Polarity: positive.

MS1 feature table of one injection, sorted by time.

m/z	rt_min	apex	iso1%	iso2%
118.965	4.44	8.2e0	-	-
101.508	4.46	2.6e1	-	-
178.991	4.46	2.1e1	-	-
116.971	4.46	1.3e1	-	-
307.074	4.46	1.2e1	-	-
108.515	4.49	1.1e1	-	-
103.963	4.52	1.1e1	-	-
112.018	4.52	1.1e1	-	-
158.005	4.54	1.1e1	-	-
701.053	4.59	2.8e1	-	-
129.054	4.59	2.4e1	-	-
585.192	4.59	2.4e1	-	-
288.056	4.59	1.9e1	-	-
923.151	4.61	2.7e1	-	-
158.001	4.64	1.3e1	-	-
112.958	4.66	1.2e1	-	-
112.016	4.68	2.0e1	-	-
130.967	4.68	1.6e1	-	-
193.047	4.68	8.1e0	-	-
135.969	4.69	2.4e1	-	-
128.953	4.69	1.9e1	-	-
160.078	4.69	1.3e1	-	-
298.856	4.69	1.1e1	-	-
126.972	4.69	1.1e1	-	-
110.978	4.69	7.1e0	-	-
142.990	4.71	2.7e1	-	-
272.872	4.71	7.1e0	-	-
130.063	4.73	2.6e1	-	-
109.513	4.76	5.1e0	-	-
108.962	4.78	2.1e1	-	-
114.969	4.78	1.8e1	-	-
130.965	4.78	1.6e1	-	-
108.516	4.78	1.1e1	-	-
102.965	4.78	1.1e1	-	-
202.125	4.81	7.1e0	-	-
1475.152	4.86	2.7e1	-	-
1547.118	4.88	2.8e1	-	-
1066.133	4.88	2.1e1	-	-
675.016	4.90	1.2e1	-	-
187.980	4.91	2.3e1	-	-
484.985	4.91	1.8e1	-	-
327.069	4.93	2.8e1	-	-
486.977	4.95	2.7e1	-	-
996.011	4.95	2.1e1	-	-
189.981	4.95	1.2e1	-	-
529.034	4.98	1.9e1	-	-
581.165	4.98	1.6e1	-	-
154.967	5.00	2.4e1	-	-
100.958	5.00	1.6e1	-	-
477.031	5.00	1.4e1	-	-
297.080	5.02	1.6e1	-	-
313.907	5.03	9.1e0	-	-
182.964	5.05	2.1e1	-	-
135.972	5.05	2.1e1	-	-
187.984	5.05	1.3e1	-	-
281.054	5.05	1.0e1	-	-
112.958	5.07	1.7e1	-	-
147.956	5.07	1.2e1	-	-
439.036	5.08	8.1e0	-	-
398.021	5.10	1.6e1	-	-
153.955	5.10	1.0e1	-	-
156.996	5.10	8.1e0	-	-
612.105	5.10	8.1e0	-	-
236.166	5.10	7.7e0	-	-
130.965	5.12	2.2e1	-	-
355.010	5.12	1.4e1	-	-
156.963	5.12	8.1e0	-	-
114.964	5.14	2.2e1	-	-
188.979	5.14	1.0e1	-	-
478.045	5.14	5.5e0	-	-
158.001	5.15	1.0e1	-	-
149.929	5.15	7.3e0	-	-
187.923	5.17	1.8e1	-	-
184.926	5.17	1.1e1	-	-
369.119	5.19	2.6e1	-	-
433.115	5.19	2.3e1	-	-
182.967	5.19	1.6e1	-	-
178.993	5.19	1.3e1	-	-
108.514	5.19	1.1e1	-	-
236.938	5.19	7.1e0	-	-
679.144	5.20	1.0e1	-	-
128.953	5.22	2.2e1	-	-
126.966	5.24	1.1e1	-	-
187.926	5.24	1.0e1	-	-
580.168	5.25	2.0e1	-	-
159.971	5.25	1.3e1	-	-
103.964	5.25	1.0e1	-	-
165.984	5.25	6.1e0	-	-
153.125	5.27	9.1e0	-	-
220.080	5.29	1.5e1	-	-
119.958	5.31	1.7e1	-	-
179.068	5.31	1.2e1	-	-
176.965	5.31	8.1e0	-	-
369.014	5.31	7.1e0	-	-
108.964	5.32	2.5e1	-	-
537.108	5.32	1.1e1	-	-
116.971	5.32	8.1e0	-	-
161.968	5.34	1.1e1	-	-
302.861	5.36	1.3e1	-	-
243.885	5.36	1.1e1	-	-
155.974	5.37	1.0e1	-	-
679.143	5.37	7.1e0	-	-
259.851	5.37	5.1e0	-	-
178.993	5.39	1.9e1	-	-
135.970	5.39	1.8e1	-	-
102.091	5.39	4.1e0	-	-
394.041	5.41	1.7e1	-	-
616.150	5.41	1.2e1	-	-
112.959	5.41	1.1e1	-	-
617.130	5.41	9.1e0	-	-
692.104	5.42	2.5e1	-	-
233.969	5.42	1.1e1	-	-
596.180	5.42	8.1e0	-	-
221.084	5.42	7.1e0	-	-
128.026	5.42	6.1e0	-	-
118.961	5.42	6.1e0	-	-
153.125	5.46	1.0e1	-	-
121.954	5.46	8.4e0	-	-
225.149	5.49	2.5e1	-	-
116.963	5.49	1.2e1	-	-
313.899	5.49	1.0e1	-	-
211.431	5.49	1.0e1	-	-
457.196	5.49	5.1e0	-	-
125.093	5.49	4.1e0	-	-
159.965	5.53	7.7e0	-	-
109.513	5.53	4.1e0	-	-
158.002	5.54	1.7e1	-	-
118.961	5.54	1.1e1	-	-
308.082	5.54	1.1e1	-	-
142.991	5.56	2.3e1	-	-
647.121	5.56	1.2e1	-	-
208.061	5.56	8.0e0	-	-
187.925	5.58	1.6e1	-	-
267.895	5.58	1.5e1	-	-
236.167	5.58	6.1e0	-	-
100.405	5.58	5.1e0	-	-
124.956	5.59	8.1e0	-	-
391.283	5.61	1.1e1	-	-
304.857	5.63	1.5e1	-	-
155.001	5.65	7.1e0	-	-
307.080	5.66	1.2e1	-	-
295.886	5.66	9.1e0	-	-
135.970	5.68	1.7e1	-	-
189.927	5.68	1.0e1	-	-
579.161	5.70	1.8e1	-	-
112.954	5.70	1.3e1	-	-
108.962	5.71	2.4e1	-	-
126.969	5.71	1.6e1	-	-
187.926	5.71	1.4e1	-	-
447.787	5.71	5.1e0	-	-
102.952	5.71	3.0e0	-	-
223.990	5.73	7.7e0	-	-
699.084	5.73	5.1e0	-	-
367.805	5.73	4.1e0	-	-
391.289	5.75	1.3e1	-	-
298.859	5.75	1.1e1	-	-
135.973	5.76	1.5e1	-	-
124.961	5.76	1.1e1	-	-
155.975	5.76	8.1e0	-	-
187.988	5.76	7.1e0	-	-
171.153	5.76	7.1e0	-	-
183.963	5.76	6.2e0	-	-
141.983	5.78	2.1e1	-	-
100.959	5.80	2.1e1	-	-
297.077	5.80	1.4e1	-	-
147.944	5.80	1.3e1	-	-
221.085	5.80	8.1e0	-	-
329.847	5.80	5.1e0	-	-
714.264	5.80	4.1e0	-	-
178.994	5.82	1.5e1	-	-
102.009	5.82	7.1e0	-	-
153.962	5.83	1.8e1	-	-
579.165	5.83	1.2e1	-	-
236.943	5.83	9.1e0	-	-
103.958	5.83	8.0e0	-	-
109.513	5.83	5.1e0	-	-
149.934	5.87	9.5e0	-	-
119.959	5.88	1.8e1	-	-
116.963	5.88	1.3e1	-	-
100.896	5.88	4.1e0	-	-
128.952	5.90	2.3e1	-	-
119.956	5.92	1.3e1	-	-
298.862	5.92	1.2e1	-	-
153.125	5.92	6.1e0	-	-
153.957	5.93	1.1e1	-	-
244.885	5.93	8.9e0	-	-
250.860	5.93	8.5e0	-	-
223.068	5.93	6.1e0	-	-
127.037	5.93	4.1e0	-	-
297.078	5.97	9.4e0	-	-
133.930	5.99	6.1e0	-	-
126.970	6.00	1.2e1	-	-
243.883	6.00	1.1e1	-	-
258.894	6.00	6.1e0	-	-
153.125	6.00	6.1e0	-	-
149.989	6.00	6.1e0	-	-
135.972	6.02	1.5e1	-	-
108.513	6.02	9.9e0	-	-
161.966	6.02	8.1e0	-	-
171.154	6.02	6.0e0	-	-
231.974	6.04	2.0e1	-	-
202.122	6.04	1.9e1	-	-
113.938	6.05	8.8e0	-	-
170.101	6.05	8.1e0	-	-
128.033	6.05	7.1e0	-	-
109.967	6.07	1.9e1	-	-
110.968	6.07	9.3e0	-	-
102.959	6.07	5.9e0	-	-
176.969	6.07	4.1e0	-	-
181.925	6.09	9.3e0	-	-
267.896	6.10	1.7e1	-	-
304.851	6.10	1.2e1	-	-
153.130	6.10	7.1e0	-	-
147.955	6.12	1.0e1	-	-
182.962	6.14	2.7e1	-	-
291.878	6.14	1.2e1	-	-
185.922	6.16	1.6e1	-	-
119.961	6.16	1.6e1	-	-
103.962	6.16	8.1e0	-	-
313.907	6.17	9.1e0	-	-
156.994	6.17	7.1e0	-	-
579.140	6.17	5.6e0	-	-
576.171	6.19	2.6e1	-	-
153.960	6.21	1.5e1	-	-
153.126	6.21	1.0e1	-	-
829.325	6.21	9.1e0	-	-
247.984	6.21	8.1e0	-	-
376.851	6.21	4.1e0	-	-
245.996	6.22	1.5e1	-	-
130.965	6.24	1.9e1	-	-
296.880	6.24	1.2e1	-	-
110.978	6.24	9.3e0	-	-
102.009	6.24	8.2e0	-	-
295.879	6.24	8.1e0	-	-
158.002	6.26	1.4e1	-	-
241.881	6.27	9.1e0	-	-
135.971	6.29	2.4e1	-	-
112.958	6.29	2.1e1	-	-
116.969	6.29	1.8e1	-	-
844.299	6.29	1.4e1	-	-
111.518	6.29	4.1e0	-	-
149.023	6.29	3.0e0	-	-
178.988	6.31	1.8e1	-	-
297.086	6.31	1.4e1	-	-
147.952	6.34	1.1e1	-	-
601.111	6.34	1.1e1	-	-
599.121	6.36	2.5e1	-	-
408.996	6.36	2.0e1	-	-
179.107	6.36	1.6e1	-	-
298.854	6.36	1.0e1	-	-
189.091	6.36	1.0e1	-	-
113.015	6.36	4.1e0	-	-
108.963	6.39	2.6e1	-	-
146.061	6.39	1.0e1	-	-
272.873	6.39	5.1e0	-	-
195.992	6.41	5.1e0	-	-
189.927	6.43	8.1e0	-	-
252.858	6.44	9.1e0	-	-
183.925	6.44	8.1e0	-	-
133.928	6.44	7.1e0	-	-
123.977	6.44	4.1e0	-	-
114.970	6.46	2.2e1	-	-
155.971	6.46	1.1e1	-	-
130.966	6.48	1.7e1	-	-
559.183	6.48	1.7e1	-	-
185.918	6.48	1.3e1	-	-
135.932	6.48	4.6e0	-	-
112.517	6.48	4.1e0	-	-
135.973	6.50	2.0e1	-	-
153.960	6.50	1.8e1	-	-
126.967	6.50	1.3e1	-	-
300.862	6.50	1.0e1	-	-
118.965	6.50	9.1e0	-	-
195.921	6.50	9.1e0	-	-
181.931	6.51	8.1e0	-	-
102.005	6.51	5.1e0	-	-
161.974	6.53	9.1e0	-	-
327.817	6.53	6.1e0	-	-
108.517	6.55	1.2e1	-	-
245.882	6.55	1.1e1	-	-
223.990	6.55	1.0e1	-	-
303.855	6.55	9.5e0	-	-
111.521	6.55	9.1e0	-	-
109.516	6.55	6.1e0	-	-
100.959	6.56	2.5e1	-	-
147.932	6.56	1.2e1	-	-
185.989	6.56	1.0e1	-	-
102.089	6.56	4.1e0	-	-
830.306	6.58	2.5e1	-	-
153.125	6.58	8.1e0	-	-
128.031	6.58	6.8e0	-	-
163.975	6.58	3.0e0	-	-
397.037	6.60	2.1e1	-	-
119.962	6.60	1.9e1	-	-
112.959	6.60	1.5e1	-	-
114.974	6.60	1.5e1	-	-
158.005	6.61	1.4e1	-	-
236.937	6.61	9.1e0	-	-
102.013	6.61	7.5e0	-	-
142.990	6.63	2.8e1	-	-
523.226	6.63	2.4e1	-	-
415.647	6.63	1.6e1	-	-
399.042	6.63	1.2e1	-	-
322.989	6.63	4.1e0	-	-
831.319	6.65	2.0e1	-	-
155.002	6.67	8.0e0	-	-
182.961	6.68	2.1e1	-	-
313.901	6.68	1.1e1	-	-
281.052	6.68	8.1e0	-	-
166.955	6.68	3.0e0	-	-
108.963	6.70	2.3e1	-	-
178.991	6.70	2.0e1	-	-
408.994	6.70	7.1e0	-	-
195.993	6.70	6.1e0	-	-
147.949	6.72	1.4e1	-	-
211.929	6.72	5.1e0	-	-
100.433	6.73	5.9e0	-	-
267.896	6.75	1.7e1	-	-
181.928	6.75	1.4e1	-	-
223.987	6.75	7.3e0	-	-
119.959	6.77	1.6e1	-	-
522.223	6.78	1.4e1	-	-
100.117	6.78	4.1e0	-	-
158.001	6.80	1.6e1	-	-
101.096	6.80	5.1e0	-	-
128.035	6.82	6.1e0	-	-
109.514	6.82	6.1e0	-	-
153.125	6.84	9.2e0	-	-
299.869	6.84	6.9e0	-	-
111.520	6.85	2.1e1	-	-
243.881	6.87	1.6e1	-	-
185.919	6.89	2.0e1	-	-
103.964	6.89	1.0e1	-	-
102.007	6.89	8.1e0	-	-
112.956	6.90	1.4e1	-	-
238.906	6.90	6.1e0	-	-
184.926	6.92	1.7e1	-	-
142.957	6.92	1.1e1	-	-
171.147	6.92	8.1e0	-	-
128.953	6.95	1.9e1	-	-
185.923	6.95	1.3e1	-	-
185.987	6.95	1.2e1	-	-
252.866	6.95	1.1e1	-	-
211.426	6.95	9.1e0	-	-
313.916	6.95	9.1e0	-	-
255.854	6.95	5.1e0	-	-
158.005	6.99	1.4e1	-	-
128.030	6.99	7.1e0	-	-
113.936	6.99	7.1e0	-	-
171.153	7.02	6.1e0	-	-
182.965	7.04	2.4e1	-	-
135.971	7.04	2.4e1	-	-
178.994	7.04	1.7e1	-	-
108.516	7.04	1.2e1	-	-
100.762	7.04	4.1e0	-	-
330.853	7.04	4.1e0	-	-
187.973	7.06	8.5e0	-	-
109.512	7.06	7.1e0	-	-
130.965	7.07	2.7e1	-	-
181.926	7.07	1.9e1	-	-
243.882	7.07	1.8e1	-	-
579.174	7.07	1.8e1	-	-
126.964	7.09	1.4e1	-	-
110.978	7.09	6.4e0	-	-
244.894	7.09	6.1e0	-	-
163.041	7.11	2.2e1	-	-
182.961	7.11	2.0e1	-	-
124.961	7.11	1.2e1	-	-
241.880	7.11	7.1e0	-	-
112.959	7.12	2.2e1	-	-
158.009	7.14	1.2e1	-	-
416.846	7.14	3.0e0	-	-
147.958	7.16	1.2e1	-	-
711.298	7.16	4.1e0	-	-
276.865	7.16	3.0e0	-	-
125.967	7.18	2.7e1	-	-
112.018	7.18	2.2e1	-	-
284.903	7.18	6.1e0	-	-
208.940	7.18	4.1e0	-	-
187.924	7.19	2.3e1	-	-
102.506	7.19	1.8e1	-	-
109.967	7.19	1.0e1	-	-
329.831	7.19	6.1e0	-	-
302.864	7.21	1.1e1	-	-
174.959	7.21	7.1e0	-	-
178.990	7.23	2.6e1	-	-
418.787	7.23	4.1e0	-	-
119.010	7.23	4.1e0	-	-
258.881	7.24	1.0e1	-	-
130.967	7.26	2.0e1	-	-
304.851	7.26	1.5e1	-	-
522.205	7.26	3.0e0	-	-
300.860	7.28	1.0e1	-	-
182.964	7.29	2.9e1	-	-
178.993	7.29	2.0e1	-	-
185.990	7.29	1.1e1	-	-
211.429	7.29	8.1e0	-	-
114.968	7.31	2.5e1	-	-
267.895	7.33	1.6e1	-	-
297.085	7.33	1.2e1	-	-
